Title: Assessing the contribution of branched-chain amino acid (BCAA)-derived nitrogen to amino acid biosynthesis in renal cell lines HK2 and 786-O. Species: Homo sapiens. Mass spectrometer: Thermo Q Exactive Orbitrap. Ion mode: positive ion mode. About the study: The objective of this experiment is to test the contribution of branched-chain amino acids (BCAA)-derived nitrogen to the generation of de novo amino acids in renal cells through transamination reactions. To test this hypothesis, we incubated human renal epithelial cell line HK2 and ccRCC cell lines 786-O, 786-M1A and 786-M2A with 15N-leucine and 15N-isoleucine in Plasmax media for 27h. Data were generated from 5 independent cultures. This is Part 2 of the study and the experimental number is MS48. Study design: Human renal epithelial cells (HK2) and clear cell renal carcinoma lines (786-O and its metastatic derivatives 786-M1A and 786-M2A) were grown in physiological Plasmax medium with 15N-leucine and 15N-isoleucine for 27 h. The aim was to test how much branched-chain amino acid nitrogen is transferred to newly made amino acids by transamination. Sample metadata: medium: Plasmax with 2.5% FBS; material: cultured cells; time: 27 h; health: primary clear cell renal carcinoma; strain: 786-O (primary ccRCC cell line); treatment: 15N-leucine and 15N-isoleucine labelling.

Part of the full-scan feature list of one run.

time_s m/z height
488 210.133 5.1e6
488 116.070 5.0e6
495 284.133 1.7e7
495 290.153 3.5e6
497 232.201 1.1e7
497 146.980 3.7e6
498 180.086 3.3e7
498 282.184 3.8e6
509 216.206 2.2e7
509 216.170 1.5e7
522 185.128 6.8e6
522 134.081 6.0e6
522 186.196 4.2e6
527 171.112 8.7e6
527 260.123 7.4e6
530 120.065 2.1e7
530 234.076 1.0e7
536 212.095 4.3e7
536 194.084 6.7e6
536 190.107 4.1e6
537 106.086 1.5e7
540 126.022 3.7e7
547 106.086 4.1e7
547 218.186 3.5e7
554 132.065 1.0e7
560 132.069 6.5e6
561 90.055 2.0e7
561 263.207 1.5e7
562 132.076 1.7e9
565 133.073 2.2e7
565 132.072 1.9e7
565 132.071 1.7e7
565 132.093 1.4e7
565 132.061 1.2e7
565 132.059 5.4e6
565 132.067 3.7e6
566 263.145 1.1e7
566 132.091 8.9e6
566 134.080 8.3e6
566 298.179 6.7e6
566 114.066 6.4e6
566 132.118 4.1e6
566 132.033 3.7e6
568 132.061 9.2e6
570 132.035 5.3e6
571 133.080 9.4e7
571 132.072 1.7e7
572 389.178 1.1e7
572 132.119 4.6e6
573 132.060 8.2e6
575 132.082 2.3e7
575 132.080 1.8e7
575 132.082 1.6e7
575 132.084 7.7e6
575 132.087 3.5e6
576 362.083 8.0e6
576 134.082 5.6e6
576 104.107 5.5e6
577 202.191 5.9e7
577 537.193 2.0e7
577 284.106 4.2e6
578 258.109 5.9e8
580 104.107 5.1e6
581 258.124 3.8e6
582 280.091 4.5e7
582 303.275 4.0e7
582 152.141 1.6e7
582 260.113 7.2e6
582 184.180 5.4e6
582 258.120 3.5e6
583 384.088 1.1e7
585 104.107 4.1e6
585 177.123 3.8e6
586 102.091 4.8e6
587 110.071 4.4e6
588 156.076 2.9e7
588 133.073 5.0e6
590 214.154 4.6e6
591 122.081 1.8e7
595 191.139 4.7e6
596 102.091 9.5e6
596 146.092 6.1e6
597 133.080 7.4e6
602 234.181 2.1e7
602 274.212 2.0e7
602 146.092 1.5e7
602 335.264 1.2e7
602 102.091 1.0e7
602 171.076 4.8e6
602 168.136 3.8e6
604 147.076 1.0e8
604 139.123 5.0e6
605 130.050 7.3e7
605 157.133 6.2e6
605 169.058 5.4e6
605 131.053 4.2e6
606 218.186 1.3e8
607 148.079 5.7e6
607 139.123 5.0e6
609 156.076 1.4e7
610 184.144 1.6e7
610 213.171 1.1e7
614 276.118 6.5e6
617 365.104 8.0e6
617 90.055 6.9e6
620 247.212 1.3e7
622 122.081 2.4e7
622 104.070 1.7e7
622 144.982 1.0e7
622 576.192 5.1e6
624 319.269 6.0e7
624 258.217 8.0e6
626 156.076 1.8e7
627 303.238 7.8e6
627 190.107 4.0e6
631 308.090 1.3e8
631 309.087 3.4e7
631 330.072 1.5e7
631 331.068 4.1e6
632 131.053 4.4e6
633 446.186 9.2e6
636 130.050 9.5e7
636 131.047 2.6e7
636 84.044 1.0e7
636 171.076 6.1e6
636 108.081 5.5e6
636 131.053 5.3e6
636 145.097 4.8e6
637 148.060 3.9e8
637 149.057 1.1e8
637 149.063 2.2e7
637 102.055 1.6e7
637 103.052 4.4e6
641 145.097 6.3e6
642 212.095 1.0e8
642 664.114 1.4e7
642 104.070 1.1e7
642 194.084 9.9e6
642 332.561 9.3e6
642 108.081 7.0e6
642 123.055 3.7e6
644 216.063 1.2e7
644 249.191 6.5e6
644 356.184 4.1e6
646 102.091 1.4e7
646 132.076 6.5e6
651 153.138 1.0e8
651 104.070 1.2e7
651 146.980 4.3e6
651 100.112 3.5e6
656 176.103 4.2e7
656 159.076 2.4e7
656 134.045 8.7e6
659 198.085 1.1e7
661 90.091 3.9e6
664 102.091 8.0e6
665 130.620 2.2e7
665 90.091 3.6e6
666 161.146 8.8e7
666 321.285 4.3e7
666 220.201 4.0e6
668 260.233 5.4e6
674 365.104 6.9e6
675 234.076 1.5e7
675 159.647 3.7e6
676 184.073 1.2e8
676 355.011 5.7e6
676 262.050 5.0e6
676 206.055 4.5e6
676 136.097 3.5e6
679 201.123 1.8e7
679 334.280 7.6e6
681 169.133 8.8e6
683 100.112 1.9e7
685 319.270 9.7e6
685 160.138 7.2e6
687 129.612 6.4e6
687 258.217 4.0e6
689 99.091 2.1e7
689 132.076 1.8e7
689 162.112 5.6e6
689 303.238 5.1e6
689 116.070 4.9e6
689 210.133 4.9e6
689 258.109 4.1e6
689 129.102 3.8e6
692 89.071 7.2e6
692 399.143 4.7e6
692 207.134 4.4e6
692 101.107 3.7e6
693 102.091 1.9e7
693 183.110 3.9e6
697 189.115 3.7e6
698 236.196 7.2e7
698 337.280 2.3e7
698 215.175 1.3e7
698 276.227 1.3e7
698 138.617 8.6e6
698 154.122 4.1e6
699 102.091 4.2e7
699 175.144 3.6e7
700 169.144 3.1e7
702 233.197 7.4e6
702 114.091 4.0e6
705 104.107 1.5e7
707 143.118 5.6e6
713 289.259 5.8e6
715 104.107 1.5e8
715 105.110 8.3e6
715 146.165 6.4e6
717 132.076 8.9e6
718 104.107 1.2e8
719 303.238 7.0e6
719 152.123 3.5e6
722 131.118 3.6e6
724 298.179 5.9e6
731 217.202 3.6e6
733 171.149 2.5e7
733 144.982 1.1e7
738 289.259 7.5e6
738 144.144 4.3e6
738 145.133 4.1e6
739 102.091 1.4e7
741 161.146 1.2e7
742 236.196 6.8e6
743 287.280 1.1e7
743 146.980 5.3e6
746 127.123 4.0e8
747 104.107 4.8e6
749 127.136 3.5e6
753 110.604 3.6e7
754 127.123 1.1e9
754 220.201 3.3e8
754 128.126 8.5e7
754 159.149 2.2e7
754 122.623 1.8e7
754 102.091 9.8e6
756 111.106 4.1e6
758 127.127 5.4e6
759 122.623 2.3e7
759 134.117 6.6e6
759 143.154 4.0e6
761 305.290 4.1e7
762 153.149 6.4e7
763 218.186 1.7e7
763 238.091 4.4e6
764 109.597 3.5e6
766 100.591 1.2e7
766 305.254 4.6e6
769 139.123 4.0e8
769 200.175 1.0e8
769 126.115 5.2e6
774 102.091 1.2e7
777 129.612 4.2e6
781 119.118 3.6e7
782 171.112 5.9e6
786 239.138 4.0e6
792 157.133 2.4e7
793 164.128 9.6e6
794 102.607 1.6e7
796 104.070 7.5e6
798 102.091 8.8e6
803 102.607 3.7e7
803 143.154 3.2e7
803 103.109 4.0e6
803 155.117 3.5e6
804 204.206 4.6e8
806 102.091 8.3e6
807 205.204 4.7e6
808 104.070 5.3e6
816 102.607 1.5e7
818 244.238 4.4e6
819 305.290 1.9e7
819 146.980 4.0e6
821 125.107 3.7e6
829 184.180 4.5e7
829 102.607 9.0e6
832 137.071 3.6e8
834 138.074 3.0e7
840 289.259 1.2e7
842 102.091 1.1e7
842 307.269 6.5e6
844 206.186 1.8e7
844 246.217 1.2e7
846 154.138 3.7e6
850 291.275 4.6e7
850 146.141 1.3e7
851 138.074 4.2e6
860 133.097 7.7e6
860 116.070 4.8e6
876 279.154 9.4e6
876 103.123 5.2e6
888 246.181 4.2e6
907 104.070 4.8e6
913 147.112 7.7e6
928 146.165 9.5e6
932 146.980 3.4e6
933 171.112 5.4e6
937 175.119 1.5e7
962 190.191 3.1e7
971 230.222 4.0e6
972 291.275 1.9e7
972 202.191 7.6e6
976 145.151 3.9e7
976 145.653 6.6e6
981 289.295 6.1e7
981 143.154 7.7e6
981 228.243 5.3e6
984 114.625 1.9e7
985 104.070 3.6e6
985 146.980 3.5e6
988 289.259 4.2e6
1020 114.625 9.6e6
1031 171.112 5.3e6
1035 114.625 6.2e6
1044 234.076 3.6e6
1050 296.917 1.7e7
1050 402.881 1.4e7
1050 380.899 1.1e7
1050 252.928 1.0e7
1050 464.882 7.8e6
1050 526.882 7.6e6
1050 548.864 7.1e6
1050 570.845 5.2e6
1050 632.845 5.2e6
1050 486.837 4.9e6
1050 212.935 4.2e6
1050 358.892 3.9e6
1051 128.953 3.6e8
1051 234.917 9.5e7
1051 274.909 6.6e7
1051 168.946 5.4e7
1051 340.881 2.5e7
1051 380.873 1.4e7
1051 424.863 9.1e6
1051 446.845 8.8e6
1051 486.864 7.4e6
1051 552.809 4.5e6
1051 654.827 4.2e6
1051 508.845 4.2e6
1051 314.902 4.0e6
1053 318.899 2.8e7
1053 208.938 9.1e6
1060 290.883 1.1e7
1060 334.873 5.4e6
1060 356.855 4.7e6
1062 250.891 1.8e7
1063 144.927 6.0e7
1063 184.920 1.2e7
1064 266.865 4.8e6
1067 160.901 1.2e7
1068 145.151 5.9e6
1068 94.609 3.5e6
1071 273.264 4.2e6
1074 188.212 5.7e7
1075 250.050 4.4e6
1091 146.165 9.5e6
1134 145.151 3.6e6
1209 138.144 6.5e6
1225 138.144 5.7e6
1227 275.280 1.3e7
1243 138.144 4.2e6
1247 234.076 4.6e6
1263 212.095 3.1e7
1263 194.084 6.2e6
1278 276.195 4.1e6
1283 288.252 5.0e6
